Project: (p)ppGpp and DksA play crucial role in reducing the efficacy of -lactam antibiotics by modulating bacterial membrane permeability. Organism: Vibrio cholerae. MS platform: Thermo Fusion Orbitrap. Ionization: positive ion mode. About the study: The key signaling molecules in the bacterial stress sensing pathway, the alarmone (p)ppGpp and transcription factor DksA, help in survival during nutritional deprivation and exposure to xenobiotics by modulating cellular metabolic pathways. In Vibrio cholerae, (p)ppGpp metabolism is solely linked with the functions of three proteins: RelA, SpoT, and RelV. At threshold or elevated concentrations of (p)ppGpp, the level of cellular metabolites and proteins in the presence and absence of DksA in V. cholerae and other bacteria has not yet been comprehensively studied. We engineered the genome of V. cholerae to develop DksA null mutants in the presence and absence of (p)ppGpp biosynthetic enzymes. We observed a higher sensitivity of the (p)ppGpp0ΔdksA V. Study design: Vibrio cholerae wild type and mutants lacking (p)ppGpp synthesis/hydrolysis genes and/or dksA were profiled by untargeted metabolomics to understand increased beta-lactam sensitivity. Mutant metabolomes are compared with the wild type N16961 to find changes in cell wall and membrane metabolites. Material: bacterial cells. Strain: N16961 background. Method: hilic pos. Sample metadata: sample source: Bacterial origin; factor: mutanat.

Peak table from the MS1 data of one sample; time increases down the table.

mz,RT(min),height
252.1806,2.20,5.4e3
885.0380,2.20,5.2e3
566.5191,2.23,1.5e4
376.0152,2.23,9.8e3
686.5649,2.23,9.7e3
193.1084,2.23,8.5e3
121.0397,2.23,6.9e3
431.0157,2.23,6.5e3
158.9811,2.23,4.9e3
722.5329,2.26,3.0e4
560.5281,2.26,1.7e4
578.5619,2.26,8.2e3
521.9837,2.26,7.8e3
792.5727,2.26,7.2e3
663.0576,2.26,7.1e3
954.5779,2.26,6.9e3
928.0752,2.26,6.8e3
564.0226,2.26,4.9e3
564.5220,2.28,4.1e4
394.0489,2.28,2.4e4
349.5135,2.28,1.3e4
618.5237,2.28,9.2e3
559.5294,2.28,8.1e3
577.5633,2.28,6.2e3
668.0517,2.28,6.0e3
990.5450,2.28,5.6e3
559.0502,2.28,4.7e3
562.5250,2.31,4.5e4
417.5552,2.31,4.1e4
981.0788,2.31,2.8e4
726.5277,2.31,1.9e4
143.0816,2.31,1.3e4
984.0747,2.31,1.3e4
411.9830,2.31,9.2e3
456.5187,2.31,7.5e3
818.0735,2.31,6.0e3
712.8297,2.31,5.7e3
688.5620,2.31,5.2e3
477.3093,2.31,5.2e3
302.2327,2.31,5.0e3
710.8352,2.31,4.7e3
288.0054,2.31,4.3e3
434.3127,2.34,6.6e4
419.5522,2.34,5.7e4
561.5265,2.34,4.0e4
221.1698,2.34,3.7e4
552.5588,2.34,3.3e4
286.0440,2.34,1.6e4
441.3323,2.34,1.5e4
977.0850,2.34,1.4e4
218.1751,2.34,1.2e4
394.2833,2.34,1.2e4
350.5121,2.34,8.1e3
481.0232,2.34,7.4e3
717.5597,2.34,5.5e3
276.2535,2.34,5.2e3
794.5685,2.34,4.9e3
504.0487,2.34,4.8e3
345.0028,2.34,4.7e3
416.5567,2.37,2.4e4
527.5559,2.37,1.7e4
524.5603,2.37,1.4e4
139.0503,2.37,1.3e4
396.0456,2.37,7.4e3
608.5575,2.37,6.8e3
399.0418,2.37,6.4e3
666.0544,2.40,1.8e4
246.2428,2.40,1.4e4
929.0736,2.40,7.4e3
359.9835,2.40,5.3e3
423.5464,2.40,5.3e3
740.9852,2.40,5.0e3
170.0925,2.40,4.6e3
442.0597,2.43,6.9e4
495.0629,2.43,6.1e4
656.0698,2.43,6.0e4
450.0479,2.43,5.3e4
664.0575,2.43,4.0e4
500.0548,2.43,2.8e4
978.0833,2.43,2.0e4
654.0732,2.43,1.7e4
469.5599,2.43,1.4e4
710.5706,2.43,1.1e4
927.0771,2.43,9.0e3
925.0799,2.43,8.2e3
981.5776,2.43,7.4e3
738.5692,2.43,7.1e3
200.1644,2.43,6.9e3
415.5580,2.43,6.3e3
126.0374,2.43,6.1e3
976.0860,2.43,6.0e3
347.5164,2.43,5.9e3
713.3078,2.43,4.8e3
676.9993,2.43,4.5e3
548.0661,2.46,2.8e4
246.2064,2.46,2.5e4
498.0578,2.46,2.5e4
327.1129,2.46,2.0e4
716.5623,2.46,1.6e4
722.0515,2.46,1.6e4
868.0826,2.46,1.1e4
523.5616,2.46,9.1e3
740.5660,2.46,8.5e3
619.5225,2.46,6.5e3
293.2435,2.46,5.9e3
555.5543,2.49,1.7e4
580.5594,2.49,1.1e4
288.0411,2.49,1.1e4
314.5443,2.49,9.9e3
607.5591,2.49,8.4e3
827.0616,2.49,7.0e3
528.5544,2.49,6.5e3
563.0240,2.49,5.7e3
418.5537,2.52,5.7e4
473.5540,2.52,5.4e4
420.5507,2.52,4.1e4
392.0520,2.52,3.9e4
979.0815,2.52,3.4e4
397.0447,2.52,3.4e4
152.0567,2.52,1.5e4
556.5528,2.52,1.2e4
422.5478,2.52,1.1e4
376.0154,2.52,7.9e3
926.0800,2.52,6.7e3
728.5235,2.52,6.4e3
549.5635,2.52,5.8e3
724.0482,2.52,5.0e3
472.0555,2.52,5.0e3
337.3143,2.52,4.8e3
765.0720,2.52,4.8e3
158.0812,2.52,4.5e3
821.0702,2.55,3.2e4
312.5472,2.55,3.0e4
983.0758,2.55,1.9e4
525.5588,2.55,1.6e4
825.0636,2.55,1.5e4
251.0674,2.55,7.5e3
687.5639,2.55,7.4e3
419.0522,2.55,4.3e3
603.0664,2.58,6.9e4
88.0637,2.58,5.0e4
611.0544,2.58,2.8e4
877.5691,2.58,1.2e4
661.0616,2.58,1.2e4
284.0471,2.58,1.1e4
184.0638,2.58,9.6e3
820.0714,2.58,8.2e3
346.0386,2.58,8.0e3
795.5669,2.58,6.6e3
767.0688,2.58,6.5e3
378.0124,2.58,6.2e3
180.0376,2.58,5.2e3
113.0346,2.58,5.1e3
394.2830,2.58,4.6e3
110.9901,2.58,4.6e3
931.0706,2.58,4.6e3
980.0800,2.61,3.2e4
505.0482,2.61,2.7e4
421.5494,2.61,2.5e4
526.5574,2.61,1.9e4
601.0691,2.61,1.9e4
725.0496,2.61,1.7e4
102.1279,2.61,1.6e4
617.5253,2.61,1.1e4
579.5604,2.61,9.8e3
880.0649,2.61,9.6e3
613.0520,2.61,9.0e3
482.0218,2.61,8.2e3
473.0542,2.61,5.8e3
990.5446,2.61,5.5e3
470.5585,2.64,3.8e4
982.0771,2.64,2.7e4
817.0767,2.64,2.7e4
138.0429,2.64,2.3e4
715.5622,2.64,2.0e4
310.5502,2.64,1.9e4
105.0902,2.64,1.0e4
496.0613,2.64,8.6e3
289.2374,2.64,4.5e3
365.5505,2.67,6.9e4
870.0797,2.67,6.7e4
549.0647,2.67,4.6e4
474.5525,2.67,3.6e4
71.0372,2.67,3.5e4
819.0736,2.67,3.4e4
558.0515,2.67,3.0e4
551.5600,2.67,2.6e4
875.5715,2.67,2.6e4
823.0675,2.67,2.5e4
874.5730,2.67,2.4e4
713.5662,2.67,2.4e4
90.0608,2.67,2.0e4
871.5766,2.67,1.6e4
249.0703,2.67,1.4e4
166.1339,2.67,1.2e4
870.5788,2.67,1.1e4
362.5550,2.67,9.7e3
718.1536,2.67,9.2e3
793.5699,2.67,8.1e3
710.0109,2.67,6.9e3
